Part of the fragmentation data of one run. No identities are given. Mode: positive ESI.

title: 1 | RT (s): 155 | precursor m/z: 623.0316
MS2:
393.9645 = 20
413.9713 = 15
415.9667 = 11
455.9825 = 16
475.9883 = 20
477.9856 = 35
540.0038 = 98
541.0061 = 11
558.0152 = 29
623.0319 = 100

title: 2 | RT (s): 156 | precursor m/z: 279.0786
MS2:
92.0200 = 27
95.0313 = 5
108.0171 = 67
122.0456 = 8
124.0614 = 100
155.9893 = 47
186.0143 = 28
204.0261 = 60
213.0966 = 21
279.0783 = 12

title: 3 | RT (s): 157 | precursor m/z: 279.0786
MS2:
92.0200 = 26
108.0169 = 59
122.0452 = 10
124.0614 = 100
125.0644 = 6
155.9893 = 44
186.0140 = 28
204.0259 = 57
213.0965 = 22
279.0784 = 12

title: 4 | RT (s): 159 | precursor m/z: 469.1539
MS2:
120.0542 = 3
199.1582 = 2
227.0892 = 3
246.0592 = 100
247.0635 = 12
248.0648 = 4
249.1016 = 3
261.0910 = 2
275.1492 = 11
467.2132 = 4

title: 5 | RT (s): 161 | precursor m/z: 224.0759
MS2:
95.0199 = 13
105.0053 = 100
105.0419 = 7
110.0356 = 5
120.0548 = 5
121.0016 = 5
161.0757 = 6
181.0554 = 11
199.0685 = 7
204.1235 = 8

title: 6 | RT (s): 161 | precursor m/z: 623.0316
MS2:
331.9438 = 10
393.9636 = 21
413.9703 = 13
415.9679 = 14
455.9814 = 18
475.9901 = 20
477.9845 = 34
540.0035 = 91
558.0159 = 28
623.0305 = 100

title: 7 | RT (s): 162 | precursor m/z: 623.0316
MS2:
331.9457 = 11
393.9650 = 18
413.9713 = 13
415.9665 = 11
455.9815 = 14
475.9888 = 18
477.9847 = 32
540.0045 = 86
558.0146 = 26
623.0316 = 100

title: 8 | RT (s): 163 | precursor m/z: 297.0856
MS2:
79.0233 = 6
83.0183 = 8
93.0040 = 4
95.0194 = 5
105.0057 = 100
106.0094 = 6
111.0172 = 15
123.0185 = 18
129.0303 = 4
139.0158 = 7

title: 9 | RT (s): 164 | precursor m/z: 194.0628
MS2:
77.0069 = 19
78.0084 = 2
81.0016 = 2
95.0201 = 11
105.0057 = 100
106.0092 = 5
107.0226 = 1

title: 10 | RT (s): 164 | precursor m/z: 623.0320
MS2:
325.1525 = 12
393.9637 = 19
413.9718 = 14
415.9654 = 11
455.9827 = 19
475.9911 = 18
477.9858 = 40
540.0045 = 94
558.0154 = 28
623.0328 = 100

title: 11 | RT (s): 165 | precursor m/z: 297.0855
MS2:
77.0066 = 4
79.0229 = 8
83.0185 = 8
95.0205 = 5
105.0056 = 100
106.0094 = 6
111.0171 = 19
123.0185 = 18
129.0293 = 4
139.0152 = 7

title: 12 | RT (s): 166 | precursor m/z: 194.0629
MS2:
77.0064 = 18
91.0238 = 14
95.0203 = 14
105.0059 = 100
105.0406 = 14
106.0078 = 10
107.0208 = 7
107.0596 = 8
133.0767 = 9
148.0543 = 9

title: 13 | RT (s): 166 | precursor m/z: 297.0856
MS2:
79.0226 = 10
83.0182 = 10
93.0046 = 3
95.0201 = 5
105.0058 = 100
106.0092 = 7
111.0172 = 17
123.0184 = 19
129.0295 = 5
139.0151 = 5

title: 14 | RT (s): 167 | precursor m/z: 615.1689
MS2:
157.1095 = 3
213.1038 = 3
301.0573 = 4
319.0690 = 100
320.0730 = 17
321.0838 = 3
321.1220 = 11
323.1375 = 5
325.1515 = 3
327.1707 = 4

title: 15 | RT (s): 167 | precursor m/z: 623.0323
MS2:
331.9442 = 9
393.9637 = 20
413.9691 = 13
415.9669 = 11
455.9825 = 15
475.9891 = 18
477.9852 = 30
540.0043 = 84
558.0150 = 27
623.0311 = 100

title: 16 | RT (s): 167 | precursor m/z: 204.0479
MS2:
89.0089 = 4
116.0230 = 15
117.0273 = 1
134.0348 = 1
144.0213 = 34
145.0247 = 3
162.0335 = 100
163.0368 = 7
204.0473 = 1

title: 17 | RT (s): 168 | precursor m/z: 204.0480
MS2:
89.0089 = 6
116.0234 = 18
117.0248 = 2
134.0375 = 1
144.0213 = 37
145.0240 = 3
162.0335 = 100
163.0365 = 7
204.0489 = 1

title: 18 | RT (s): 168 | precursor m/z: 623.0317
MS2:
331.9445 = 10
393.9641 = 22
413.9715 = 15
415.9653 = 11
455.9838 = 19
475.9892 = 19
477.9859 = 35
540.0043 = 87
558.0138 = 30
623.0312 = 100

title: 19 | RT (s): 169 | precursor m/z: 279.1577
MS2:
86.0656 = 6
103.0259 = 12
105.0433 = 3
107.0207 = 2
120.0548 = 100
121.0580 = 10
124.0617 = 3
166.0646 = 2
203.0518 = 4
263.0047 = 10

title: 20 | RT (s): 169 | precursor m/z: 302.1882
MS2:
86.0649 = 6
95.0560 = 5
109.0744 = 5
136.0879 = 6
152.0858 = 6
220.1513 = 5
238.1648 = 85
239.1698 = 12
256.1764 = 100
257.1793 = 12

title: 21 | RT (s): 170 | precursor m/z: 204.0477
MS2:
89.0086 = 5
116.0227 = 22
134.0360 = 2
144.0211 = 37
145.0251 = 3
162.0336 = 100
163.0359 = 7
164.0399 = 1
190.0297 = 2
204.0480 = 2

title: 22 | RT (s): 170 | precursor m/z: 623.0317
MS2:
331.9445 = 11
393.9643 = 19
413.9726 = 11
415.9666 = 12
455.9821 = 19
475.9909 = 19
477.9855 = 35
540.0046 = 92
558.0159 = 29
623.0314 = 100

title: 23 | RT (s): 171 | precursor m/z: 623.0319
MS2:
331.9445 = 12
393.9634 = 22
413.9707 = 14
415.9667 = 13
455.9833 = 18
475.9896 = 22
477.9864 = 39
540.0042 = 89
558.0149 = 31
623.0320 = 100

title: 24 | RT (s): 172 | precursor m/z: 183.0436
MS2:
91.0245 = 63
108.0537 = 61
115.0274 = 100
116.0307 = 39
119.0590 = 55
136.0504 = 84
142.0405 = 73
164.0470 = 47
167.0408 = 39
168.0485 = 90

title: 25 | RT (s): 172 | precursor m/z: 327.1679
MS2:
95.0554 = 5
105.0427 = 5
119.0584 = 4
149.0735 = 6
161.0750 = 6
252.1822 = 5
265.1661 = 7
309.1577 = 5
325.1520 = 55
327.1682 = 100

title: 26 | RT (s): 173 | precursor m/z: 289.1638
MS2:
81.0381 = 35
85.0082 = 76
91.0252 = 38
97.0722 = 40
105.0426 = 32
107.0578 = 46
125.0714 = 54
133.0768 = 43
168.1169 = 72
196.1146 = 100

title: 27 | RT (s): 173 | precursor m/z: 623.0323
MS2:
331.9453 = 10
393.9642 = 19
413.9716 = 13
415.9665 = 12
455.9824 = 18
475.9894 = 18
477.9857 = 33
540.0049 = 92
558.0149 = 27
623.0314 = 100

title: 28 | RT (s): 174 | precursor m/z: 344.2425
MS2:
86.0661 = 59
158.0953 = 29
185.1473 = 43
250.1651 = 57
252.1810 = 74
268.1792 = 27
268.2154 = 37
270.1928 = 100
326.2219 = 38
328.2356 = 30

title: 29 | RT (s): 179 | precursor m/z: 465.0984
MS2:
133.0236 = 5
161.0714 = 4
184.0479 = 4
213.1322 = 4
263.1118 = 3
276.1307 = 3
303.0392 = 100
304.0426 = 16
348.1946 = 3
463.2242 = 4

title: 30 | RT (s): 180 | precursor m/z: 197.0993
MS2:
91.0251 = 34
93.0400 = 12
105.0421 = 51
107.0582 = 23
109.0727 = 11
131.0615 = 11
133.0767 = 100
135.0927 = 9
161.0752 = 21
179.0864 = 32

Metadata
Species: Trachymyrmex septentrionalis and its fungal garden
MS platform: impact HD
Study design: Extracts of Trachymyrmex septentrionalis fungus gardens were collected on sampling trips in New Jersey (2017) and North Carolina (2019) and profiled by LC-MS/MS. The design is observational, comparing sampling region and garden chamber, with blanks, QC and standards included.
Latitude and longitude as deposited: 34.92 N, 79.35 W
Chamber: bottom
Material: fungus garden
Extract: dichloromethane:methanol 2:1
Project: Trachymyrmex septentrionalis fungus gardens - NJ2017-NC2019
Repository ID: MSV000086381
